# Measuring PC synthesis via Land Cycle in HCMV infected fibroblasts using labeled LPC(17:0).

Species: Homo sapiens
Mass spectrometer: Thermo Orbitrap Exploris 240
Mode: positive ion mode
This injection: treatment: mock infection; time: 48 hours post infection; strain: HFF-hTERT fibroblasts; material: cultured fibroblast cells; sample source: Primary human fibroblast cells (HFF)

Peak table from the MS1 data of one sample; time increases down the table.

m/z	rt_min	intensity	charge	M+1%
805.5737	7.07	4.3e5	-	-
678.5424	7.07	4.0e5	-	-
795.5892	7.07	3.7e5	-	-
655.5654	7.07	3.6e5	1	62
864.7046	7.07	3.4e5	-	-
823.5998	7.07	3.3e5	-	-
812.6165	7.07	3.3e5	-	-
937.5758	7.07	3.0e5	-	-
831.5861	7.07	3.0e5	-	-
750.5421	7.07	2.8e5	-	-
790.5939	7.07	2.7e5	-	-
816.5056	7.07	2.1e5	-	-
492.4260	7.07	2.0e5	-	-
660.6134	7.07	1.9e5	-	-
531.4620	7.07	1.8e5	-	-
542.4260	7.07	1.8e5	-	-
746.5109	7.07	1.5e5	-	-
750.5033	7.07	1.5e5	-	-
341.3048	7.07	1.5e5	-	-
803.5558	7.08	6.3e5	-	-
702.5060	7.08	5.4e5	-	-
839.5618	7.08	4.5e5	-	-
404.2066	7.08	4.1e5	-	-
786.5030	7.08	4.0e5	1	57
817.5717	7.08	4.0e5	-	-
678.5062	7.08	4.0e5	-	-
760.5477	7.08	3.0e5	-	-
824.5783	7.08	2.5e5	-	-
719.6280	7.08	2.5e5	-	-
517.4464	7.08	2.4e5	-	-
235.1692	7.08	2.2e5	-	-
860.5393	7.08	1.6e5	-	-
586.4520	7.08	1.3e5	-	-
419.2426	7.08	1.3e5	-	-
554.5139	7.10	3.6e5	-	-
807.5578	7.10	2.6e5	-	-
792.6100	7.10	2.5e5	-	-
489.4151	7.10	1.9e5	-	-
720.6316	7.10	1.9e5	-	-
576.4961	7.11	3.6e5	-	-
489.2246	7.11	2.8e5	-	-
800.5789	7.11	2.6e5	-	-
903.5935	7.12	5.1e5	1	65
524.5035	7.12	4.3e5	-	-
644.5690	7.12	3.7e5	-	-
760.4849	7.12	3.4e5	1	50
797.5788	7.12	2.6e5	-	-
624.2355	7.12	2.4e5	-	-
766.4748	7.12	1.8e5	-	-
799.5451	7.14	2.8e5	-	-
947.5581	7.14	2.0e5	1	87
679.5455	7.14	1.4e5	-	-
913.5758	7.15	4.7e5	1	60
1068.7400	7.15	3.2e5	-	-
814.6030	7.15	2.9e5	-	-
839.5117	7.15	2.4e5	-	-
812.4927	7.15	1.5e5	-	-
485.2726	7.15	1.4e5	-	-
400.1809	7.15	1.3e5	-	-
631.5653	7.16	5.3e5	1	47
891.5936	7.16	4.9e5	-	-
816.5497	7.16	4.3e5	-	-
394.3468	7.16	3.5e5	-	-
802.5586	7.18	4.0e5	-	-
858.6204	7.18	3.8e5	-	-
359.2045	7.18	2.4e5	-	-
502.3525	7.18	2.0e5	-	-
450.3578	7.18	1.9e5	-	-
509.5039	7.18	1.8e5	-	-
414.2694	7.18	1.3e5	-	-
554.5503	7.19	5.2e5	-	-
865.5274	7.19	3.2e5	-	-
849.5408	7.19	3.2e5	-	-
381.1672	7.19	2.4e5	-	-
279.1589	7.19	1.5e5	-	-
1358.8379	7.19	1.4e5	-	-
723.5619	7.20	4.6e5	-	-
866.6255	7.20	1.7e5	-	-
517.4465	7.20	1.4e5	-	-
796.5085	7.20	1.4e5	-	-
967.6313	7.22	5.6e5	1	78
563.5030	7.22	5.5e5	-	-
842.6253	7.22	5.4e5	1	42
748.4853	7.22	4.6e5	-	-
962.6761	7.22	4.6e5	1	89
809.5739	7.22	4.5e5	-	-
796.5244	7.22	4.4e5	1	55
540.5346	7.22	3.1e5	-	-
832.2387	7.22	3.0e5	-	-
479.3193	7.22	2.6e5	-	-
395.2258	7.22	2.3e5	-	-
816.5639	7.22	2.0e5	-	-
818.6263	7.22	1.9e5	-	-
498.3995	7.22	1.5e5	-	-
834.5224	7.23	5.5e5	-	-
299.0615	7.23	5.3e5	-	-
415.0367	7.23	5.1e5	-	-
281.0509	7.23	4.2e5	-	-
810.5011	7.23	4.1e5	1	56
804.5491	7.24	5.6e5	-	-
